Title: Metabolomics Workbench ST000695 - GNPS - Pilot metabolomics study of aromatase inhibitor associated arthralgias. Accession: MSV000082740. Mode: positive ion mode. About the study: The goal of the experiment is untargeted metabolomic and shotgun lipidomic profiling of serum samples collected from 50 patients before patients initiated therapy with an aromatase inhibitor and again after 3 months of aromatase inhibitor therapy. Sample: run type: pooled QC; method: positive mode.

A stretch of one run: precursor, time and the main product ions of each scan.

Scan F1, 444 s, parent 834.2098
[184.0737,309], [355.0717,211], [371.1013,274], [429.0871,127], [445.1142,76], [650.5818,247], [651.5837,353], [774.5684,314], [775.5708,519], [834.2159,999].

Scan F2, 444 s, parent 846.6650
[184.0744,132], [788.6130,999].

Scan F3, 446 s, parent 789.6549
[125.0010,59], [184.0739,999], [185.0770,417], [787.0804,147].

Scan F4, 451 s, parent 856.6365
[184.0731,134], [796.6306,28], [797.6263,21], [798.6277,383], [856.6395,999].

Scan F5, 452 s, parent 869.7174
[184.0730,142], [811.5921,83], [811.6632,999], [869.7121,200].

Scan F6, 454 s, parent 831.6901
[184.0738,292], [773.6491,441], [831.6935,999].

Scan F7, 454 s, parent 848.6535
[184.0735,140], [789.6139,17], [790.6212,118], [848.6511,999].

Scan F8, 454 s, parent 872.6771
[184.0736,109], [814.6315,999], [872.6685,320].

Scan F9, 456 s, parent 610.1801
[221.0852,198], [267.0002,165], [281.0521,208], [339.2899,48], [355.0708,999], [400.9853,126], [415.0372,87], [575.5023,83], [577.1243,54], [610.1824,989].

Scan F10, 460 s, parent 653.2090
[59.0639,864], [60.0651,40], [556.4487,95], [653.2079,999].

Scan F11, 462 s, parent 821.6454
[638.5813,109], [761.4164,15], [762.5743,205], [763.5995,26], [821.6453,999].

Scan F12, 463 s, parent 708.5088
[439.2022,35], [495.2657,185], [551.3269,235], [607.3906,302], [663.4514,705], [667.2348,104], [708.5089,999].

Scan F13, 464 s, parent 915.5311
[59.0631,44], [195.0362,105], [253.0897,293], [721.5055,999], [855.5951,42], [857.4731,57], [915.5377,89].

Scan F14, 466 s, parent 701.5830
[59.0618,123], [184.0720,23], [184.0839,15], [701.5776,999].

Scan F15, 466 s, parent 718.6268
[59.0628,100], [100.1133,583], [184.0736,999], [319.1999,233], [321.2102,117], [658.4800,711].

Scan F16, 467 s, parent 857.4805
[184.0724,156], [195.0351,73], [799.6615,999], [857.4802,105].

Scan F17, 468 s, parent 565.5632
[195.0336,62], [281.2963,114], [282.2814,246], [299.3052,141], [309.3117,28], [309.3357,99], [310.3141,229], [327.3340,119], [371.0496,81], [565.5599,999].

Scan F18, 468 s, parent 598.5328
[299.2588,171], [313.2753,106], [325.2721,93], [327.2895,43], [339.2917,138], [563.5021,999], [581.4965,50].

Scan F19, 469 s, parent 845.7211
[184.0737,168], [787.6647,999], [845.7164,139].

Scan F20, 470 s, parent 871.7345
[184.0736,163], [813.6800,999], [871.7343,127].

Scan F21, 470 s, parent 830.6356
[184.0736,214], [385.2723,47], [446.3349,46], [626.5943,41], [750.5654,91], [772.6121,999], [809.6610,53], [830.6276,144].

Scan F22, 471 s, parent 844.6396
[184.0738,103], [652.6041,40], [786.5958,999], [844.6449,329].

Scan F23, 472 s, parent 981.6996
[184.0737,134], [787.6656,999], [981.6899,205].

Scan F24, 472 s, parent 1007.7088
[184.0735,113], [813.6819,999], [1007.7089,204].

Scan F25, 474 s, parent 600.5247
[327.2535,285], [355.2848,293], [383.3160,341], [411.3478,110], [439.3783,178], [467.4064,130], [495.4395,212], [565.5103,115], [583.4139,64], [600.5178,999].

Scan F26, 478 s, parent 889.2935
[59.0631,79], [195.0330,22], [695.6066,23], [829.5539,38], [829.5814,19], [830.5513,171], [830.5969,44], [831.6686,61], [835.6625,50], [889.2932,999].

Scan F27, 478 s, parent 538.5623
[59.0615,348], [283.0574,27], [283.2640,80], [417.0421,65], [464.4922,69], [503.4990,107], [521.4818,127], [521.5177,545], [538.5656,999].

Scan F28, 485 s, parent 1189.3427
[59.0638,20], [184.0722,8], [236.2393,7], [568.4924,8], [576.5636,119], [594.5808,123], [801.6743,8], [801.6957,37], [892.1542,20], [1189.3459,999].

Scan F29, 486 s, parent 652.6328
[59.0632,101], [311.2941,61], [339.2905,91], [355.2818,284], [379.2854,211], [435.3527,108], [547.4677,117], [575.5144,112], [617.5469,118], [652.6284,999].

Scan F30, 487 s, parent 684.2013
[207.0323,112], [221.0844,266], [266.9990,107], [281.0513,166], [341.0171,530], [355.0695,577], [359.0284,121], [400.9846,125], [429.0866,999], [684.1984,869].

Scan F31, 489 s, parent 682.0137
[59.0633,970], [60.0649,341], [311.2995,249], [384.1375,138], [551.3473,165], [552.3137,124], [608.3835,174], [664.4496,999], [665.4593,487], [665.4953,91].

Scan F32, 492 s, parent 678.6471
[59.0636,133], [379.2849,146], [381.2979,170], [383.3182,60], [407.3153,35], [461.3599,37], [573.4927,29], [601.5194,109], [661.5489,35], [678.6476,999].

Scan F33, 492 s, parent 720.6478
[59.0625,57], [100.1129,280], [184.0737,110], [253.2535,28], [369.3497,147], [579.5330,551], [603.5937,31], [660.4990,49], [703.5685,56], [720.6405,999].

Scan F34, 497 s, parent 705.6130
[59.0625,951], [184.0717,508], [195.0365,407], [262.2353,189], [313.1810,154], [407.3254,235], [408.3344,441], [600.5023,999], [660.6259,150], [670.5514,151].

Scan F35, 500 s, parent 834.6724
[184.0730,46], [361.2727,39], [474.3693,35], [614.6219,24], [632.6334,28], [693.6182,40], [776.6534,67], [805.1335,42], [815.6961,35], [834.6691,999].

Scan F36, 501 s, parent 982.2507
[281.0499,37], [341.0177,34], [355.0684,145], [371.1021,152], [429.0871,72], [445.1215,114], [788.6117,64], [859.1359,35], [875.1693,38], [982.2569,999].

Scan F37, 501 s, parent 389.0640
[116.9683,259], [195.0366,999], [371.0559,166], [389.0684,47].

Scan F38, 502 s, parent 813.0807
[184.0731,121], [264.2680,302], [614.6219,120], [632.6318,442], [650.6400,59], [794.6852,999], [795.6855,67].

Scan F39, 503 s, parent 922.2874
[341.0197,62], [355.0715,225], [371.0995,291], [429.0864,96], [445.1104,60], [445.1286,107], [519.1382,57], [815.2167,72], [837.6793,42], [922.2882,999].

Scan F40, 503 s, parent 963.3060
[59.0624,59], [756.5654,72], [756.5947,36], [835.1726,40], [859.6537,38], [904.7042,66], [904.7314,53], [905.6931,149], [905.7298,103], [963.3130,999].

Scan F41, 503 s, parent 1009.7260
[184.0737,111], [815.6981,999], [1009.7280,204].

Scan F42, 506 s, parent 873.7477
[184.0733,149], [815.6976,999], [873.7399,191].

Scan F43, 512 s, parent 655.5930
[264.2673,293], [355.2912,237], [356.2845,291], [382.2996,158], [384.3249,182], [410.3426,156], [550.4960,289], [578.5183,148], [637.6321,999], [638.3054,202].

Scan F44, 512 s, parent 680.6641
[59.0632,163], [381.2984,82], [383.3153,85], [463.3757,45], [551.3278,39], [575.5034,44], [604.6013,46], [607.3918,45], [663.4509,143], [680.6625,999].

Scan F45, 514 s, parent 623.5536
[236.2368,117], [237.2401,76], [264.2691,112], [265.2722,98], [587.5892,106], [605.6049,999].

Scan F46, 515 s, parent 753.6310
[369.3450,525], [454.3657,205], [559.4968,152], [606.5467,237], [654.6398,164], [671.5204,166], [671.5369,250], [671.6182,999], [691.3147,169], [694.5171,169].

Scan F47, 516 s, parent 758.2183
[147.0665,86], [221.0853,216], [281.0516,608], [299.0627,157], [341.0185,357], [355.0708,359], [415.0372,335], [429.0889,550], [503.1071,676], [758.2183,999].

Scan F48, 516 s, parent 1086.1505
[788.8843,49], [802.9357,117], [876.9392,49], [876.9613,97], [890.9919,61], [891.0264,60], [965.0197,443], [1053.1000,553], [1069.1223,394], [1086.1532,999].

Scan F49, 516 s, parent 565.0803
[195.0352,186], [311.0012,47], [329.0078,102], [353.0386,48], [371.0526,999], [565.0863,97].

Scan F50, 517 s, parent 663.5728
[277.2238,93], [278.2834,283], [279.2847,133], [369.3530,567], [495.2674,99], [551.3290,214], [607.3912,153], [627.6263,150], [645.6337,999], [663.5672,701].

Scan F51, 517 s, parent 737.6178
[59.0631,71], [179.0017,25], [579.5381,80], [632.6075,28], [664.4726,19], [702.5623,107], [702.5773,49], [720.5346,39], [720.5824,118], [737.6153,999].

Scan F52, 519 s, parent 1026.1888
[221.0847,44], [608.9869,38], [728.9189,68], [742.9716,85], [816.9897,162], [831.0428,57], [905.0616,365], [993.1313,412], [1009.1594,122], [1026.1896,999].

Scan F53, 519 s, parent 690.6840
[59.0635,112], [369.3436,17], [369.3668,12], [393.3369,18], [399.3395,18], [417.3393,18], [632.6252,26], [655.5448,48], [655.5817,69], [690.6817,999].

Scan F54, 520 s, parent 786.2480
[184.0738,290], [786.2507,999].

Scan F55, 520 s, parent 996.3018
[266.9981,14], [281.0515,34], [341.0182,50], [355.0711,171], [371.1010,209], [429.0872,117], [445.1192,150], [519.1375,24], [593.1505,11], [996.3035,999].

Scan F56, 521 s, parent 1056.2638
[267.0013,11], [281.0507,19], [297.0845,10], [341.0215,25], [355.0696,106], [371.1019,115], [429.0884,52], [445.1218,84], [519.1418,20], [1056.2684,999].

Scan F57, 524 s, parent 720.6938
[59.0629,84], [184.0728,36], [317.2100,18], [335.2214,18], [369.3510,239], [579.5333,271], [644.6352,26], [703.4781,16], [703.5630,62], [720.6959,999].

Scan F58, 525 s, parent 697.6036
[59.0630,163], [293.2110,42], [294.2152,32], [311.2193,43], [312.2259,23], [369.3524,286], [370.3558,352], [618.6293,18], [680.5692,104], [697.6063,999].

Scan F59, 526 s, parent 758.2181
[184.0731,35], [221.0846,33], [281.0516,145], [299.0621,23], [341.0180,78], [355.0708,56], [415.0371,56], [429.0887,89], [503.1067,142], [758.2213,999].

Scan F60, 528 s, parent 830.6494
[116.9683,42], [184.0732,999], [185.0755,113], [195.0359,721], [812.6978,57].

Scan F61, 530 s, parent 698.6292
[369.3514,999], [370.3538,161], [371.3582,113], [645.5566,41], [663.5664,68], [681.5706,47].

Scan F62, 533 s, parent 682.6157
[383.3163,962], [409.3309,999], [411.3477,200], [437.3612,283], [465.3967,258], [493.4259,151], [495.4377,89], [521.4579,213], [549.4869,362], [577.5188,710].

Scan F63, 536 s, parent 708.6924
[59.0637,189], [409.3292,60], [411.3466,223], [463.3773,72], [491.4085,147], [519.4378,132], [547.4732,68], [575.5001,46], [632.6298,56], [708.6913,999].

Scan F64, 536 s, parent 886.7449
[195.0360,62], [237.0833,142], [571.4714,57], [573.4874,56], [575.5042,93], [589.4805,44], [595.4696,92], [851.7110,999], [886.7350,738].

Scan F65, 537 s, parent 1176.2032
[802.9427,42], [876.9603,119], [891.0070,72], [965.0270,485], [1053.0996,839], [1069.1289,999], [1141.1674,280], [1159.1747,129], [1176.2100,903].

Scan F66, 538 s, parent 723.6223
[59.0629,161], [369.3529,26], [370.3548,51], [580.3580,30], [608.5679,49], [632.6295,85], [706.5024,639], [706.5445,38], [723.6208,999].

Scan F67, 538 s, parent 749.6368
[59.0635,90], [264.2670,150], [614.6212,64], [632.6287,748], [650.6428,215], [749.6285,999].

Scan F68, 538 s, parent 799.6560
[59.0629,52], [184.0732,141], [217.0163,87], [411.0463,182], [412.0498,56], [605.0770,44], [695.6001,96], [748.5049,20], [781.6693,29], [799.6552,999].

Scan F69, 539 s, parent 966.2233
[221.0829,60], [594.9344,47], [668.9518,69], [683.0074,55], [757.0229,112], [771.0735,58], [845.0912,188], [933.1631,346], [949.1968,176], [966.2191,999].

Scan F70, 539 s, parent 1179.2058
[879.9539,58], [967.0161,68], [968.0217,326], [1055.0953,77], [1056.0898,747], [1071.1196,113], [1072.1219,889], [1144.1635,235], [1162.1791,236], [1179.1948,999].

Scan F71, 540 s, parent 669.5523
[147.1172,44], [195.0374,43], [215.1821,39], [301.2150,73], [367.3279,40], [369.3487,927], [370.3384,85], [634.5818,828], [652.6027,54], [669.5580,999].

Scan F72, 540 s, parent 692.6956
[59.0644,110], [339.2832,46], [369.3512,32], [621.4034,33], [634.6284,34], [657.5786,150], [674.6444,78], [675.5785,43], [675.6068,130], [692.6950,999].

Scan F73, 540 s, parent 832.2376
[221.0845,196], [266.9994,59], [281.0514,300], [341.0183,132], [355.0694,696], [415.0366,144], [429.0886,212], [503.1068,211], [577.1252,101], [832.2353,999].

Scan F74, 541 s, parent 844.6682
[116.9690,40], [184.0736,57], [195.0361,603], [632.6320,34], [786.5986,114], [844.6717,999].

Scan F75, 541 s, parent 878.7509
[59.0630,104], [184.0730,643], [293.2097,134], [551.5034,362], [577.4454,61], [577.5197,75], [605.4764,999], [819.6215,171], [843.7259,51], [861.7205,175].

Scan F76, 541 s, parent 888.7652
[571.4692,73], [573.4868,90], [575.5024,120], [597.4887,101], [599.5024,88], [830.6976,46], [835.7112,47], [853.7233,999], [888.7559,500].

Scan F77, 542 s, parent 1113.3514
[59.0633,53], [195.0303,28], [835.2353,63], [835.2762,17], [903.3951,143], [903.4407,48], [919.7057,48], [919.7352,93], [919.7886,36], [1113.3418,999].

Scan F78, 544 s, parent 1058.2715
[221.0833,71], [773.0732,48], [847.0961,175], [934.1536,48], [935.1643,358], [950.1801,36], [951.1959,294], [1023.2260,107], [1041.2306,64], [1058.2693,999].

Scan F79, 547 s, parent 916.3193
[597.4841,84], [598.4958,104], [599.4989,100], [600.5022,79], [601.5116,94], [602.5200,80], [853.7303,60], [880.7443,530], [881.7461,999], [916.3169,238].

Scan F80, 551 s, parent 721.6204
[59.0633,112], [365.3231,77], [369.3561,23], [370.3549,44], [451.2143,20], [467.4162,15], [580.5407,79], [622.6486,46], [686.6157,31], [721.6179,999].

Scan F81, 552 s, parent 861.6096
[195.0356,999], [550.4888,195], [561.4507,106], [562.4556,173], [564.4693,128], [587.4647,146], [588.4682,256], [590.4810,137], [616.4998,189], [844.7076,914].

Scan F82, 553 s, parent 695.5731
[327.2375,42], [369.3542,297], [580.5374,999], [660.6030,43], [677.6591,63], [695.5792,612].

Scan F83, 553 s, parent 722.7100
[59.0633,122], [369.3519,115], [425.3650,109], [449.3669,118], [451.3781,94], [521.4548,170], [563.5059,146], [575.4983,86], [705.5007,194], [722.7097,999].

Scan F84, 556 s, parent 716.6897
[59.0637,358], [360.3528,37], [640.6257,76], [716.6898,999].

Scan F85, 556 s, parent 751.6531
[59.0626,119], [365.1525,19], [383.1566,27], [710.3890,81], [751.6511,999].

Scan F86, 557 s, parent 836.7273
[491.4074,38], [523.4702,196], [537.4531,173], [549.4890,117], [563.4665,298], [565.4871,76], [591.4949,184], [776.5785,64], [819.7034,133], [836.7242,999].

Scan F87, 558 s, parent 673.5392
[358.3398,151], [369.3531,63], [370.3549,142], [371.3604,129], [638.6142,999].

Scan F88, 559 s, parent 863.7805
[550.4898,624], [563.4665,307], [564.4697,553], [566.4861,557], [576.5049,478], [589.4810,446], [590.4814,999], [592.4987,321], [618.5134,310], [846.7253,547].

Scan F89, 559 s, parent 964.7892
[195.0377,89], [311.2402,60], [601.5182,240], [603.5309,363], [627.5458,60], [645.4749,86], [647.5009,153], [673.5265,72], [929.7543,845], [964.7895,999].

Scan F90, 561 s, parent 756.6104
[184.0741,66], [337.2432,194], [355.2512,37], [397.2908,23], [416.3141,22], [483.3625,33], [551.5175,35], [696.5858,367], [754.1763,19], [756.6060,999].

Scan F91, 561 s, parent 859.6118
[116.9669,55], [184.0703,97], [195.0358,999], [599.5139,43], [600.5002,48], [799.5428,53], [841.6039,68], [859.6180,896].

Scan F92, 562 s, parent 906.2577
[221.0847,201], [281.0515,226], [295.1035,109], [341.0178,223], [355.0698,500], [415.0368,101], [429.0874,672], [503.1075,150], [889.2298,108], [906.2550,999].

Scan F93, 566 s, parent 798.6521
[161.1317,28], [217.0175,59], [411.0484,94], [501.3940,127], [525.3931,193], [575.5014,555], [605.0712,32], [798.6553,999].

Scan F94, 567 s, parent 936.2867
[577.5172,15], [601.5422,6], [623.5087,5], [637.4938,6], [663.5043,11], [742.5579,5], [878.6857,7], [901.7418,11], [919.7336,50], [936.2821,999].

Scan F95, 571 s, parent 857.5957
[59.0635,45], [184.0718,36], [195.0357,664], [762.5024,79], [774.5588,49], [792.5553,47], [840.5831,36], [840.6597,34], [857.5981,999].

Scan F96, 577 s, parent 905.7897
[59.0634,31], [221.0845,21], [281.0509,20], [341.0171,27], [355.0692,79], [415.0349,8], [429.0869,105], [845.6130,42], [889.2298,10], [905.7839,999].

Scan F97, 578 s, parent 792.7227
[492.4122,585], [493.4188,746], [494.4277,999], [495.4292,894], [520.4418,350], [521.4472,413], [547.4650,303], [575.4907,573], [602.5215,333], [603.5228,750].

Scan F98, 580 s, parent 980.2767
[221.0845,172], [281.0510,278], [295.1034,100], [341.0181,170], [355.0696,350], [415.0368,129], [429.0873,479], [503.1057,477], [963.2498,133], [980.2728,999].

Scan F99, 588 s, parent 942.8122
[337.2727,204], [597.4854,699], [605.5471,75], [621.4861,899], [623.5021,999], [625.5196,65], [645.4862,312], [647.5009,254], [907.7723,176], [925.7224,488].

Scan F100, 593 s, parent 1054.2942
[221.0840,163], [281.0501,225], [341.0172,121], [355.0681,420], [415.0358,113], [429.0864,346], [503.1048,358], [577.1233,152], [1037.2653,196], [1054.2881,999].
